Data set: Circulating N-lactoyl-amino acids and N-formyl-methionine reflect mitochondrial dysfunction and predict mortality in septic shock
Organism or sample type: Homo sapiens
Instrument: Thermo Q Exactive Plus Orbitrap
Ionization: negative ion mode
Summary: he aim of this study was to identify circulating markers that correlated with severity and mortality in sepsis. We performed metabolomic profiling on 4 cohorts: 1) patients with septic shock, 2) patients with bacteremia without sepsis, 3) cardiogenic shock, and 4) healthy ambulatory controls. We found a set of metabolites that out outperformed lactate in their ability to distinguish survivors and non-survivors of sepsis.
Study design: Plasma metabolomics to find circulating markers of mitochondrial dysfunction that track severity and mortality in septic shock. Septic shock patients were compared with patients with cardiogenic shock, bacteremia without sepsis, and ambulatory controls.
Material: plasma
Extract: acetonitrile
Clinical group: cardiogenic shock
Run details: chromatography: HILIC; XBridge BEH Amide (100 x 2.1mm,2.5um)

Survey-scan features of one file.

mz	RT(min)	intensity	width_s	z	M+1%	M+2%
89.025	11.88	9.3e5	12	-	-	-
78.959	11.95	2.4e5	278	-	-	-
194.947	11.99	3.5e4	126	-	-	-
446.964	11.99	2.3e4	141	-	-	-
194.897	12.06	2.2e4	54	-	-	-
116.973	12.10	5.9e4	86	-	-	-
172.958	12.12	4.1e6	36	-	-	-
216.929	12.12	3.9e4	124	-	-	-
89.025	12.17	9.5e5	13	-	-	-
172.966	12.17	2.6e4	19	-	-	-
172.964	12.21	2.6e4	105	-	-	-
256.951	12.23	3.6e4	189	-	-	-
91.030	12.28	1.2e5	12	-	-	-
192.023	12.43	1.0e5	161	1	23	-
116.925	12.43	2.2e4	38	-	-	-
91.030	12.45	1.1e5	28	-	-	-
74.025	12.45	5.6e4	63	-	-	-
91.051	12.48	2.4e4	652	-	-	-
92.035	12.50	3.7e5	518	-	-	-
191.020	12.59	1.5e6	167	-	-	-
111.009	12.59	1.2e5	194	-	-	-
89.025	12.67	9.1e5	7	-	-	-
172.950	12.70	2.8e4	24	-	-	-
116.924	12.72	2.9e4	26	-	-	-
156.991	12.74	5.0e5	80	-	-	-
246.950	12.81	2.6e4	209	-	-	-
194.897	12.87	4.4e4	55	-	-	-
195.910	12.89	2.7e4	40	-	-	-
172.958	12.92	3.9e6	30	-	-	-
91.030	12.94	9.6e4	5	-	-	-
194.818	13.03	2.5e4	18	-	-	-
89.025	13.05	9.0e5	8	-	-	-
92.035	13.14	3.6e5	33	-	-	-
194.897	13.16	5.7e4	38	-	-	-
172.958	13.18	4.0e6	8	-	-	-
116.924	13.24	3.5e4	33	-	-	-
98.025	13.27	2.2e5	55	-	-	-
193.911	13.29	3.1e4	89	-	-	-
172.950	13.33	3.2e4	47	-	-	-
91.030	13.38	1.2e5	26	-	-	-
116.925	13.38	3.7e4	18	-	-	-
74.025	13.40	5.8e4	53	-	-	-
194.817	13.40	3.1e4	48	-	-	-
195.910	13.46	3.3e4	61	-	-	-
195.913	13.51	3.5e4	76	-	-	-
351.870	13.51	2.7e4	55	-	-	-
285.919	13.51	2.6e4	96	-	-	-
284.920	13.55	1.1e5	114	-	-	-
194.913	13.55	3.9e4	80	-	-	-
144.916	13.55	2.8e4	80	-	-	-
194.897	13.59	6.4e4	47	-	-	-
255.881	13.59	6.1e4	97	-	-	-
89.025	13.62	9.7e5	45	-	-	-
118.933	13.62	4.9e4	114	-	-	-
134.895	13.64	6.1e4	100	-	-	-
116.924	13.66	4.1e4	33	-	-	-
116.932	13.68	3.7e4	96	-	-	-
172.951	13.68	3.7e4	67	-	-	-
194.996	13.68	3.6e4	33	-	-	-
116.970	13.68	2.9e4	50	-	-	-
274.890	13.68	2.4e4	50	-	-	-
143.916	13.70	1.9e5	118	-	-	-
174.947	13.70	1.8e5	275	-	-	-
99.926	13.70	1.3e5	106	-	-	-
177.903	13.70	2.8e4	83	-	-	-
196.903	13.72	4.0e5	97	-	-	-
114.934	13.72	3.1e5	109	-	-	-
91.030	13.72	1.2e5	9	-	-	-
74.025	13.72	5.0e4	12	-	-	-
116.933	13.75	4.2e4	97	-	-	-
236.971	13.75	3.8e4	114	-	-	-
194.994	13.75	3.3e4	83	-	-	-
197.910	13.75	2.5e4	69	-	-	-
194.915	13.77	7.5e4	92	-	-	-
252.924	13.77	4.5e4	65	-	-	-
234.914	13.77	3.2e4	46	-	-	-
272.883	13.79	1.5e6	101	-	-	-
350.861	13.79	2.7e5	100	-	-	-
273.891	13.79	1.5e5	88	-	-	-
351.860	13.79	6.2e4	89	-	-	-
428.838	13.79	5.8e4	84	-	-	-
237.953	13.79	2.8e4	88	-	-	-
194.906	13.81	9.5e6	104	-	-	-
195.906	13.81	1.5e6	102	1	8	-
192.911	13.81	5.0e5	102	-	-	-
273.883	13.81	3.3e5	101	-	-	-
116.924	13.81	5.0e4	39	-	-	-
216.854	13.81	3.8e4	59	-	-	-
176.895	13.83	5.3e4	88	-	-	-
116.929	13.88	5.7e6	110	-	-	-
117.929	13.88	6.8e5	109	-	-	-
118.927	13.88	1.7e5	106	-	-	-
270.889	13.88	8.0e4	97	-	-	-
194.899	13.88	6.8e4	34	-	-	-
74.025	13.88	5.0e4	9	-	-	-
197.903	13.92	5.5e4	96	-	-	-
172.958	13.94	4.9e6	44	1	0	-
92.035	13.94	3.9e5	119	-	-	-
236.953	13.94	1.9e5	140	-	-	-
234.976	13.94	1.4e5	175	-	-	-
217.003	13.94	1.3e5	105	-	-	-
274.881	13.94	1.3e5	104	-	-	-
368.871	13.94	4.7e4	92	-	-	-
352.858	13.94	4.2e4	96	-	-	-
116.925	13.94	3.4e4	22	-	-	-
290.894	13.96	3.9e4	76	-	-	-
218.963	13.99	2.8e4	128	-	-	-
116.887	13.99	2.8e4	16	-	-	-
140.986	14.01	2.5e4	190	-	-	-
74.025	14.05	5.6e4	10	-	-	-
156.991	14.07	4.8e5	65	-	-	-
91.030	14.07	1.4e5	18	-	-	-
132.020	14.07	5.9e4	591	-	-	-
92.975	14.07	3.9e4	499	-	-	-
75.009	14.10	2.6e5	838	-	-	-
292.946	14.10	2.1e5	250	-	-	-
103.040	14.10	1.5e5	638	-	-	-
90.010	14.10	1.2e5	96	-	-	-
299.006	14.10	3.6e4	92	-	-	-
214.969	14.12	3.0e4	300	-	-	-
176.843	14.12	2.6e4	25	-	-	-
178.844	14.12	2.4e4	17	-	-	-
236.106	14.12	2.3e4	8	-	-	-
293.176	14.14	3.5e5	10	1	17	-
364.889	14.14	5.1e4	76	1	23	-
467.141	14.14	4.9e4	9	-	-	-
294.943	14.14	2.6e4	120	-	-	-
116.934	14.14	2.5e4	82	-	-	-
141.021	14.14	2.5e4	7	-	-	-
268.902	14.14	2.5e4	72	-	-	-
144.020	14.14	2.2e4	26	-	-	-
89.025	14.16	1.1e6	12	-	-	-
87.020	14.16	1.5e5	493	-	-	-
244.961	14.16	1.1e5	153	-	-	-
100.004	14.16	1.0e5	701	-	-	-
90.019	14.16	4.9e4	665	-	-	-
174.992	14.16	4.5e4	117	-	-	-
141.031	14.16	4.3e4	669	-	-	-
293.945	14.16	3.5e4	110	-	-	-
185.155	14.16	2.7e4	18	-	-	-
105.038	14.16	2.4e4	511	-	-	-
122.025	14.18	1.1e5	187	-	-	-
99.009	14.18	4.1e4	496	-	-	-
128.045	14.18	3.9e4	493	-	-	-
124.040	14.20	7.3e4	474	-	-	-
199.170	14.20	6.1e4	80	-	-	-
114.020	14.23	1.4e5	842	-	-	-
265.148	14.23	1.2e5	5	-	-	-
220.971	14.23	1.2e5	68	-	-	-
227.202	14.23	9.8e4	7	-	-	-
297.153	14.23	4.2e4	5	-	-	-
269.213	14.23	2.5e4	7	-	-	-
213.186	14.23	2.5e4	7	-	-	-
255.233	14.25	1.1e6	7	1	16	-
89.025	14.25	1.0e6	16	-	-	-
91.030	14.25	3.7e5	10	-	-	-
325.185	14.25	1.8e5	7	1	17	-
311.169	14.25	1.4e5	5	-	-	-
120.057	14.25	7.5e4	16	-	-	-
241.218	14.25	6.4e4	7	-	-	-
228.005	14.25	4.7e4	76	-	-	-
222.968	14.25	4.6e4	69	-	-	-
297.244	14.25	3.5e4	5	-	-	-
116.072	14.25	3.1e4	546	-	-	-
299.259	14.25	3.1e4	5	-	-	-
271.228	14.25	2.7e4	5	-	-	-
366.886	14.25	2.4e4	74	-	-	-
145.052	14.25	2.4e4	5	-	-	-
253.218	14.25	2.3e4	5	-	-	-
118.041	14.27	1.2e5	20	-	-	-
130.041	14.27	9.5e4	10	-	-	-
167.983	14.27	9.1e4	87	-	-	-
116.972	14.27	6.9e4	13	-	-	-
339.200	14.27	6.8e4	7	-	-	-
144.057	14.27	6.6e4	13	-	-	-
116.025	14.27	6.3e4	12	-	-	-
281.249	14.27	6.2e4	7	-	-	-
132.057	14.27	6.1e4	14	-	-	-
127.015	14.27	5.5e4	704	-	-	-
269.249	14.27	4.8e4	7	-	-	-
181.052	14.27	3.0e4	9	-	-	-
246.958	14.27	2.6e4	301	-	-	-
221.155	14.27	2.6e4	20	-	-	-
155.002	14.29	1.7e6	575	1	2	2
283.264	14.29	9.1e5	8	1	19	-
304.928	14.29	1.5e5	84	-	-	-
352.213	14.29	8.1e4	8	1	27	-
142.041	14.29	7.8e4	12	-	-	-
156.057	14.29	4.3e4	10	-	-	-
235.122	14.29	4.2e4	7	-	-	-
292.192	14.29	3.8e4	8	-	-	-
117.046	14.29	3.4e4	13	-	-	-
130.061	14.29	3.0e4	80	-	-	-
305.927	14.29	3.0e4	68	-	-	-
105.046	14.29	2.9e4	13	-	-	-
172.063	14.29	2.8e4	18	-	-	-
177.040	14.29	2.6e4	362	-	-	-
134.047	14.31	8.9e4	89	-	-	-
157.051	14.31	4.8e4	24	-	-	-
117.056	14.31	4.5e4	539	-	-	-
